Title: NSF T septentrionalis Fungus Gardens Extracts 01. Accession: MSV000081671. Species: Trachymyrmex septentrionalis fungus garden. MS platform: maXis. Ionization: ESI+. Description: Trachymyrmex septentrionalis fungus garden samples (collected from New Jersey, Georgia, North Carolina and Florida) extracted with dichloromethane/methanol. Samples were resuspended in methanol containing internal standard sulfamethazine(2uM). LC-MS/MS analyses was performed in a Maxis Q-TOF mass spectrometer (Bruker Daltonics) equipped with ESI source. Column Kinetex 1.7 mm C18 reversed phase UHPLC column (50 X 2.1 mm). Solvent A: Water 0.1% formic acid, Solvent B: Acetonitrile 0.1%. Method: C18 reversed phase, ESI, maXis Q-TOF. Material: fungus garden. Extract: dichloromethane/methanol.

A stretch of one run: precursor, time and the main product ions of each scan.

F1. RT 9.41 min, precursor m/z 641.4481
639.3615|150
579.3746|172
478.3214|576
477.3221|999
475.3401|166
473.2648|117
471.8125|135
417.2936|150
389.2501|119
388.2417|145
346.0658|132
335.1963|226
304.2297|111
281.1356|408
267.0884|154
263.1271|226
251.0935|115
235.1307|219

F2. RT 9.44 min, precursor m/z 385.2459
385.2480|242
381.2515|69
367.2131|31
313.2895|39
285.1412|50
282.1330|23
275.1241|80
274.6930|61
274.1250|129
273.1210|999
272.9836|23
272.8756|38
263.2348|79
237.0324|40
231.0965|70
221.1107|71
216.1360|57

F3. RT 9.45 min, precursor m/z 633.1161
469.1271|30
468.1292|96
467.1308|298
466.1288|999
364.0637|24
363.0674|51
362.0643|163
361.0597|54
299.1430|66
285.1284|24
270.0053|45

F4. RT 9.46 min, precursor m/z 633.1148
469.1323|37
468.1294|113
467.1311|341
466.1300|999
364.0745|26
363.0673|52
362.0663|180
361.0580|60
299.1465|25
270.0029|42

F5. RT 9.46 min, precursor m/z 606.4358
606.4413|138
547.2867|167
494.3087|115
448.3111|133
435.2905|235
434.2878|717
382.1895|172
364.1819|171
336.1786|699
322.1664|606
295.2055|728
277.1613|394
276.1613|999
259.1512|228
258.1475|745
236.1360|144
235.1331|463
217.1273|231

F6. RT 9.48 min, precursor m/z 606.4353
554.2428|118
547.2869|139
494.3160|167
464.3078|156
448.3075|113
434.2928|551
401.2822|112
382.1828|131
364.1730|183
338.1903|156
336.1802|496
322.1626|829
295.2062|732
281.1526|124
276.1583|999
259.1512|219
258.1494|587
217.1253|187

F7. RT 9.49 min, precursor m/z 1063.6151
1063.6194|999
1061.6587|26
1060.6366|26
1043.6263|28
1042.6456|65
954.3792|24
905.7589|23
871.5112|28
870.5000|26
817.4547|28
816.4388|40
816.0291|36
812.6441|26
459.2927|25
429.3783|31
336.1127|25
327.7767|24
221.0767|25

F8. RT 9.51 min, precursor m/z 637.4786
637.4747|460
577.4531|369
553.4163|619
525.3542|235
525.3051|278
468.1323|417
465.3354|446
441.2992|363
423.2858|686
382.2774|561
381.2741|999
363.2668|525
353.2089|824
335.1959|266
311.1634|708
269.1545|538
224.1452|258
223.1434|446

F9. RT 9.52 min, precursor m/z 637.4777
637.4813|281
577.4510|227
553.4245|398
465.3370|301
442.2912|304
441.2961|530
423.2857|890
382.2812|360
381.2702|699
363.2716|365
353.2079|640
311.1547|365
307.2025|215
270.1621|220
270.1370|268
269.1481|988
251.1328|705
223.1457|999

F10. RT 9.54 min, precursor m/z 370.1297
370.1295|31
314.0672|119
313.0572|48
221.0979|25
202.9618|21
201.9607|136
200.9677|216
199.9654|999
167.9875|38
166.9858|87
165.9786|60

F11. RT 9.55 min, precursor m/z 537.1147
372.1278|72
371.1333|232
370.1291|999
315.0660|51
314.0649|218

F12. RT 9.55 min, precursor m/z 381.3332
379.3456|163
379.2278|999
364.2132|247
330.2138|148
323.1646|168
321.1521|261
320.2865|138
320.1577|235
301.2259|160
293.2409|148
266.1006|140
254.8684|172
222.1145|160
214.1210|170
200.2113|166
199.9627|362
186.0811|138
175.1385|158

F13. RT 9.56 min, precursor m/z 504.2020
504.2032|465
448.1351|374
377.1904|97
356.1146|225
355.1682|73
354.0968|80
331.0996|122
330.1010|524
324.2083|112
315.0753|114
314.0655|205
309.2219|99
274.0349|232
269.0636|71
252.0470|186
251.0465|999
191.1425|638
175.1104|295

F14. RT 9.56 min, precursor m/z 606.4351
606.4320|79
546.4170|77
435.2907|51
434.2879|210
416.2827|48
388.2806|81
323.1672|206
322.1647|999
305.1548|41
304.1575|194
277.1626|89
276.1585|363
262.1444|38
258.1489|73
235.1341|50
230.1579|37
217.1236|68
216.1381|90

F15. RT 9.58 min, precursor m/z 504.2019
504.1994|586
450.1330|80
448.1407|114
409.2719|137
406.1212|100
392.0699|142
377.1898|180
330.1010|253
323.1996|116
314.0681|166
252.0556|193
251.0485|999
225.0849|142
211.1037|96
210.1573|83
191.1435|370
176.1110|97
175.1117|171

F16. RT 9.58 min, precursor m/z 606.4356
606.4355|130
547.4093|46
546.4106|114
435.2917|171
434.2908|360
416.2690|41
323.1692|212
322.1646|999
305.1614|125
304.1548|297
280.1548|43
277.1559|84
276.1575|381
258.1489|103
245.1189|45
235.1333|69
219.1416|42
216.1398|84

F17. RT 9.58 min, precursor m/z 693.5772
693.5839|430
691.4286|115
689.6599|111
633.4597|144
632.4583|200
526.3153|114
525.3088|159
520.3131|119
505.2067|412
504.1997|450
396.3352|251
395.3287|725
380.2993|112
379.3071|143
378.2955|378
377.3182|999
359.3060|326
331.3101|123

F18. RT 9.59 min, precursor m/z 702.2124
563.5032|119
429.0883|140
373.0808|99
361.0250|82
360.0290|126
359.0280|380
357.0685|118
356.0706|338
355.0695|999
341.0177|155
300.0605|98
299.0602|386
297.0853|87
285.0109|223
281.0536|103
266.9979|89
225.0424|211
223.0630|283

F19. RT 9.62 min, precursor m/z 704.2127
564.5036|142
563.4992|402
429.0876|150
386.2919|118
368.2759|225
361.0284|107
359.0262|326
357.0723|205
356.0733|210
355.0706|999
341.0144|124
320.2557|116
308.2607|112
301.0595|126
299.0622|397
285.0112|199
281.0496|135
223.0641|304

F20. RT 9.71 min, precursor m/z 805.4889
805.4992|138
803.4858|130
732.4203|177
731.4343|125
677.3694|108
619.2898|291
564.2287|115
563.2285|270
528.3052|164
527.3004|850
473.2392|107
472.2376|209
471.2372|823
441.3008|105
417.1776|125
416.1785|194
415.1761|999
366.3714|506

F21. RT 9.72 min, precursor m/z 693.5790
693.5824|377
691.4777|271
691.4349|826
690.4815|968
689.4682|359
634.4466|268
633.4442|504
632.4480|590
611.4664|281
610.4795|194
395.3242|705
379.2962|217
378.3035|418
377.3131|422
359.3122|305
277.1520|190
253.1051|180
251.0940|999

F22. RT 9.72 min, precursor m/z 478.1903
419.9323|186
367.3851|198
366.3743|999
328.1469|186
317.1599|202
312.2109|176
293.1942|595
284.3005|253
277.2215|147
259.2023|295
252.1944|160
239.2102|164
211.1119|175
201.9622|162
200.9642|167
199.9658|440
196.9923|186
175.1358|153

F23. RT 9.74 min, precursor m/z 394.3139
392.3899|999
392.3358|71
323.3157|69
311.3107|110
310.3100|149
310.2235|138
294.1855|75
286.2284|79
276.2776|111
275.2744|99
242.2194|69
238.2115|86
226.2551|71
213.2421|72
210.1864|77
198.1833|86
185.1484|67
168.0007|128

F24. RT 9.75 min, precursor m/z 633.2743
630.5178|67
523.3302|182
521.3036|108
460.3508|59
275.0974|101
274.1072|211
273.1039|999
246.1150|96
245.1111|111
242.0672|112
241.0710|384
234.1845|210
225.0631|87
223.0587|132
191.0263|127
185.1412|63
180.9669|66
163.0287|61

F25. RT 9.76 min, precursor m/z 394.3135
392.3913|999
392.2336|97
378.3293|61
350.3446|60
338.1946|60
321.2046|60
311.3134|86
310.3112|114
293.2847|164
286.1297|54
275.2724|82
269.2925|63
254.2549|80
223.2016|56
220.2266|55
219.2088|103
199.9717|54
181.1626|68

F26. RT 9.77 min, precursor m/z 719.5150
719.5164|999
717.7095|177
594.3757|654
593.3736|667
579.3530|939
576.5113|299
575.5006|209
551.3094|225
467.2328|556
453.2130|330
411.3308|170
411.2540|188
354.1920|180
327.0755|669
303.1236|178
285.0914|187
267.0852|489
195.0141|172

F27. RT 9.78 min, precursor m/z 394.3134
392.3917|999
392.3302|100
392.2860|133
392.1981|98
378.3124|115
310.3100|466
305.2372|123
297.1481|138
294.2883|143
293.2901|169
284.9835|168
275.2764|136
235.1522|120
226.1280|129
223.0813|115
218.0944|106
195.1753|153
169.9930|146

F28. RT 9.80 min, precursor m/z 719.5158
719.5164|999
716.5585|136
715.5533|145
661.4998|146
604.4508|156
594.3821|436
593.3774|819
579.3525|359
576.5082|253
575.5030|261
467.2361|329
453.2177|737
391.2836|167
331.2212|141
327.0854|313
286.1015|174
221.0455|143
216.0677|177

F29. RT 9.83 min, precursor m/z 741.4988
741.4925|999
594.3723|91
553.5416|48
552.5146|113
551.5053|233
465.2808|56
421.2366|51
406.3037|50
392.3972|49
328.0778|69
327.2805|49
327.0757|90
257.0622|125
241.0697|48
239.0551|75
221.0537|165
195.0052|56
179.0330|49

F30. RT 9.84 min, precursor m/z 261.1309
261.1282|999
259.1184|96
230.8902|147

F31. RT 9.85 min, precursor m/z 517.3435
515.3540|66
444.4205|80
419.2354|108
407.2487|179
402.2331|58
364.1764|249
363.1695|839
350.2841|93
319.3479|55
315.0703|48
308.1125|289
307.1094|999
290.2861|55
281.1902|59
251.0467|827
226.2525|48
207.1758|85
182.0596|48

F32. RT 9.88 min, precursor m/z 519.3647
519.3649|999
517.3970|133
465.3277|71
407.2313|395
378.2006|82
377.1876|166
364.1839|96
363.1710|301
337.1279|72
308.1094|95
307.1112|363
298.8407|72
297.1152|71
257.0518|69
252.0484|121
251.0464|906
225.1839|77
182.1141|92

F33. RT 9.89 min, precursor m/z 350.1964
350.2003|889
320.1643|422
306.0701|270
270.2867|362
234.1967|477
169.0314|422
168.9987|335
167.9937|999

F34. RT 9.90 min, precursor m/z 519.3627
519.3672|564
449.2194|149
437.3528|155
408.2556|197
407.2412|227
377.1792|208
364.1878|284
363.1748|380
362.1615|188
355.2012|159
350.2806|170
307.1076|470
299.0618|153
295.1175|217
265.0671|175
252.0483|426
251.0456|999
237.1483|146

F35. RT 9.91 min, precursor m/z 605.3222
603.4421|680
602.4341|773
570.1979|327
490.3116|327
438.1964|362
437.1900|260
404.2102|304
355.1182|999
299.2328|218
263.1223|232
260.1300|392
259.1256|226
250.0869|209
213.0160|214
210.9941|266
193.1539|253
181.0430|335
170.9723|467

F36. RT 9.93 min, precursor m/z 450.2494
450.2469|134
433.2651|74
433.2368|74
432.2307|130
406.2348|145
405.2462|296
404.2435|999
356.2353|94
315.1914|82
284.0476|72
269.2254|66
265.0856|71
244.2064|114
228.1866|114
199.9659|118
177.0898|116
167.9930|417
166.9848|92

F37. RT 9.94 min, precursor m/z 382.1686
380.3882|142
300.3184|53
299.3129|306
298.3094|999
201.9612|54
200.9661|25
199.9664|649
165.9808|28

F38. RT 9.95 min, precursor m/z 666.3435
666.3436|405
664.4717|53
612.2783|55
610.2794|82
499.3612|93
443.2970|44
396.2323|47
369.3076|91
356.1169|96
353.2799|40
352.2722|241
351.2668|999
337.2133|46
295.2043|59
247.2068|68
219.1717|80
189.1264|71
177.1291|57

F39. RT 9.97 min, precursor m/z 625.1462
623.4083|423
460.1597|79
459.1618|180
458.1609|498
404.0915|76
403.0974|173
402.0995|999
381.1431|77
351.3002|84
349.1477|295
346.0354|90
334.1279|78
308.1589|158
307.1574|76
266.1107|58
252.0953|84
251.0875|310
249.0789|106

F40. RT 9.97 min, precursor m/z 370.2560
370.2565|999
355.2276|50
350.3002|42
328.2991|41
309.3240|45
302.1908|59
300.1858|57
288.1756|41
286.1665|53
285.2977|112
284.2914|60
273.1438|50
272.1610|45
258.1321|135
232.1185|50
219.1059|58
199.9622|50
190.0668|45

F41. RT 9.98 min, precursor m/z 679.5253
679.5200|266
677.4323|427
621.4247|217
596.4643|436
595.4599|301
522.3963|236
521.3944|379
466.3366|209
465.3308|433
453.2098|282
392.2603|365
391.2581|999
351.2977|390
335.1945|421
327.0813|253
297.1486|285
279.1340|224
251.1367|242

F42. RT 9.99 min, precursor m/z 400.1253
398.3433|552
398.3015|101
397.3549|239
397.1045|137
355.2027|109
326.2480|116
298.3182|116
293.1972|126
266.1971|129
231.9417|999
204.1425|101
202.9678|177
201.9661|600
200.9673|107
199.9506|155
168.9821|286
166.9864|426
166.9657|133

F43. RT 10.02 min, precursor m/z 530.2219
528.4647|179
497.2390|201
429.2154|168
400.3284|131
395.2098|578
391.3040|127
391.2090|132
365.1440|147
353.1582|130
348.2725|135
336.2346|142
321.1859|999
307.1735|200
279.1431|135
265.0587|220
207.1135|176
197.1342|162
195.0649|131

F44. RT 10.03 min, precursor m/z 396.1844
394.3465|503
323.2575|69
312.3299|23
240.0443|21
231.9396|25
201.9633|51
200.9691|117
199.9655|999
167.9902|28
166.9872|39
165.9760|39

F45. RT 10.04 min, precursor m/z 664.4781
664.4758|999
661.4711|199
553.3511|149
552.3554|521
551.3376|212
495.2756|182
492.3258|170
431.1400|135
380.2080|134
354.2222|172
351.2876|172
351.2661|194
306.1274|129
303.2327|264
278.1387|170
257.2238|128
219.1781|201
217.1560|136

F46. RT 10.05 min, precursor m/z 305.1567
305.1557|999
286.2088|177
243.8891|107
237.8732|112
218.1846|184
203.1759|130
173.1260|105

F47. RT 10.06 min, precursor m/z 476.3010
476.3021|128
459.9380|76
458.3620|119
397.4276|92
396.4190|278
363.1629|100
303.1752|106
295.2030|113
290.9648|89
270.1277|132
225.0503|114
206.0513|122
191.1831|118
191.1064|153
179.9927|116
169.9910|196
168.9924|106
167.9931|999

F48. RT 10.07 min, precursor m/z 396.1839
394.3466|128
201.9643|108
200.9690|70
199.9658|999
165.9821|34

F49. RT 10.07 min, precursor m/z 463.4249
340.3498|34
339.3450|222
338.3396|947
257.2660|160
256.2621|999
238.2553|25

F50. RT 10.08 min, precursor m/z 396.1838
394.3463|162
202.9612|21
201.9613|77
200.9677|111
199.9655|999
167.0247|21
166.9867|64
165.9788|103

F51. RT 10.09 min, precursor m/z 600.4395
598.4950|186
598.4396|156
540.0030|158
431.2153|322
426.3228|132
390.1169|154
354.1099|136
349.1405|143
333.1691|136
315.1165|150
313.1303|131
285.2410|159
257.2320|279
255.2108|666
237.0937|193
210.9977|154
174.1391|333
173.1340|999

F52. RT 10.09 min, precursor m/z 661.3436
583.2910|999
557.2700|448
552.3488|937
550.3714|640
536.2075|396
535.1968|559
495.2727|519
492.3367|554
458.1593|396
457.1565|426
440.2351|817
432.1340|296
431.1394|421
353.0897|771
295.1869|290
257.2322|508
216.1421|310
193.1252|301

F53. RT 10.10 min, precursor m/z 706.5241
706.5231|999
647.4000|114
595.4056|277
594.3974|770
564.5028|181
563.5016|578
548.3975|92
482.2697|207
438.2798|88
428.2368|78
418.2546|129
371.1584|88
352.1354|69
325.2693|91
324.1452|102
306.1364|142
294.2852|79
262.1393|95

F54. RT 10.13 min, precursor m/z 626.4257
626.4221|999
624.3986|141
623.4212|75
609.4613|66
501.3961|62
356.0706|90
352.2773|116
331.1310|330
313.1223|72
304.3114|62
251.1266|68
240.0685|68
239.0552|438
231.0761|66
221.0399|139
203.0329|76
195.1306|72
193.0492|252

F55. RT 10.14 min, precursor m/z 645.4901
536.3568|214
476.2016|143
469.3549|230
406.2198|220
397.2946|206
378.2299|814
338.2394|136
337.2342|756
331.1287|251
309.2013|582
286.1430|626
265.1797|533
258.1454|140
193.1212|690
191.0998|135
190.1191|257
179.1028|142
177.0881|999

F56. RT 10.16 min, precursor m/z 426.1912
426.1943|636
424.3170|160
371.1337|163
370.1280|376
357.1269|182
356.1133|983
328.0780|299
315.0699|278
314.0671|999
313.0743|148
277.1624|140
258.1230|137
247.1675|145
245.1886|143
241.2037|158
233.1611|148
231.0087|182
203.1330|143

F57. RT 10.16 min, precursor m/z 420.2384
420.2339|999
418.3369|80
418.2377|80
417.2307|56
402.2216|84
366.1364|83
337.3438|96
323.8303|78
321.0695|51
315.8003|124
256.2278|45
255.1883|123
243.1683|84
236.2012|72
209.1172|74
168.9941|175
167.9941|723

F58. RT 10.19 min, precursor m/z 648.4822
648.4791|208
646.2525|999
490.3570|126
434.2893|286
406.2222|334
378.2271|792
350.1555|148
322.1653|129
305.1554|150
304.1557|539
287.1482|213
286.1449|870
276.1579|317
263.1266|140
258.1503|126
245.1121|302
190.1232|193
177.0883|162

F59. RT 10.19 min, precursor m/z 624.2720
624.2719|999
622.0320|156
570.2134|77
569.2113|272
568.3159|47
568.2086|587
514.1539|74
513.1583|55
512.1407|295
418.1127|69
417.2006|222
368.4109|49
361.1408|364
346.1633|56
323.1978|47
323.1065|47
305.0756|129
221.0427|84

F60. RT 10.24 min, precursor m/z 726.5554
666.5379|466
589.5196|288
554.4003|414
452.3382|426
443.2863|221
442.2769|323
358.2255|204
354.1525|198
341.2121|247
340.2126|445
336.1428|999
318.1311|329
294.2072|261
290.1378|469
246.1456|378
244.1342|256
237.0762|240
228.0872|587

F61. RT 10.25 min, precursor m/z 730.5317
730.5243|999
728.5126|192
618.3999|63
616.3909|106
590.5178|182
589.5191|243
554.4125|59
539.4941|54
425.2893|49
281.1044|111
279.0814|49
257.1054|170
255.0819|77
239.0927|307
237.0780|204
221.0787|85
219.0634|51
193.0853|75

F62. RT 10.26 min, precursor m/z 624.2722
624.2725|999
622.0266|24
570.2070|92
569.2147|260
568.2091|643
514.1443|49
513.1524|68
512.1497|188
417.2023|156
380.0521|35
379.1493|28
362.1444|50
361.1374|253
345.1600|78
306.0829|19
305.0761|72
257.2241|17
211.0317|17

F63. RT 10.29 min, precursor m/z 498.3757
496.4489|144
479.4086|131
439.3087|135
439.1019|151
410.1701|112
379.2318|130
378.3405|160
291.0979|128
291.0289|153
285.3143|149
277.2859|156
264.1614|163
252.0737|142
243.2057|151
234.2398|179
223.1090|138
208.1185|206
207.1178|999

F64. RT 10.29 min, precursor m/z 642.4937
556.4518|281
426.3240|395
399.3327|230
314.1932|740
296.1835|689
268.1902|498
261.1812|231
230.0749|195
229.0688|838
216.0460|230
213.0756|268
212.0699|228
211.0604|999
203.0803|231
202.0694|518
201.0314|202
193.0518|908
191.1415|406

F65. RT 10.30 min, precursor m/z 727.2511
563.2717|25
562.2667|125
561.2678|342
560.2648|999
356.1115|71
294.1334|100
239.0927|26
231.1740|33

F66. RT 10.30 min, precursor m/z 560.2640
560.2652|999
558.5048|222
505.2138|166
394.3464|215
390.2047|219
372.3259|172
356.1131|350
324.2791|173
290.1001|162
279.9302|879
231.2104|198
231.1751|371
202.0360|319
201.0308|739
193.1568|164
191.1446|185
176.0221|228
168.9966|183

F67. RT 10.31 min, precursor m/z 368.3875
368.3858|999
366.3690|103
321.1868|27
312.3209|130
300.2362|65
295.0673|43
286.3012|36
286.1560|23
285.2984|243
285.1444|19
284.2954|740
282.2814|32
263.1192|52
257.2625|41
256.2707|24
238.2502|25
230.0904|44
228.2442|15

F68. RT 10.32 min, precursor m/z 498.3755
495.3601|39
445.3861|52
441.4184|39
329.3057|47
293.1875|46
282.2733|47
276.1182|64
273.1321|68
248.2652|70
241.1072|105
238.2502|51
229.1945|47
223.1110|91
208.1227|146
207.1190|999
205.1006|53
190.0655|57
178.0896|44

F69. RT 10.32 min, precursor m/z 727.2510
589.5096|37
563.2668|37
562.2646|161
561.2672|388
560.2639|999
537.4838|23
504.2012|41
477.3198|28
392.2985|31
391.2875|51
356.1134|65
312.1389|25
294.1354|82
266.1374|50
248.1284|42
239.0896|38
237.0768|20
231.1722|61

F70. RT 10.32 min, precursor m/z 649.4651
649.4644|999
647.4445|300
589.4382|52
538.3466|107
537.3391|139
536.3406|39
535.3221|72
477.3204|22
425.2157|30
378.2246|27
365.1891|31
352.2852|26
350.1535|27
286.1439|25
215.0476|21
213.0751|90
195.0660|21
193.0449|21

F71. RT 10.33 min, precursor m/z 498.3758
496.3593|80
450.3200|34
437.3781|53
413.2785|36
338.1846|40
309.2026|39
303.0947|44
294.0523|41
273.2132|38
259.0306|42
245.1082|40
241.1104|118
211.1477|53
209.1326|38
208.1198|259
207.1160|999
191.1753|48
187.1593|28

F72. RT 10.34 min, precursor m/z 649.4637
649.4641|999
647.4451|283
589.4447|77
538.3467|61
537.3380|149
536.3490|24
536.3195|29
535.3289|93
426.2217|19
369.3077|18
365.1971|20
351.2935|20
322.1634|22
305.1488|18
231.0904|32
214.0796|42
213.0758|106
195.0665|43

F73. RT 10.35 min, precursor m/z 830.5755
830.5721|999
828.5588|79
827.5958|36
771.5524|46
770.5569|127
755.4963|36
718.4542|35
659.4345|30
658.4412|24
415.2199|18
409.2587|44
353.1776|50
352.1768|33
335.1687|67
334.1658|90
306.1682|24
295.1187|34
288.1582|29

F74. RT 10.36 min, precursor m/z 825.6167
770.5397|63
566.3369|74
529.3699|69
482.3138|64
473.2994|74
464.2895|62
353.1828|188
352.1727|769
335.1655|172
334.1641|999
332.1447|98
316.1514|81
306.1688|114
289.1542|64
288.1578|100
270.1475|92
260.1623|82
215.1010|62
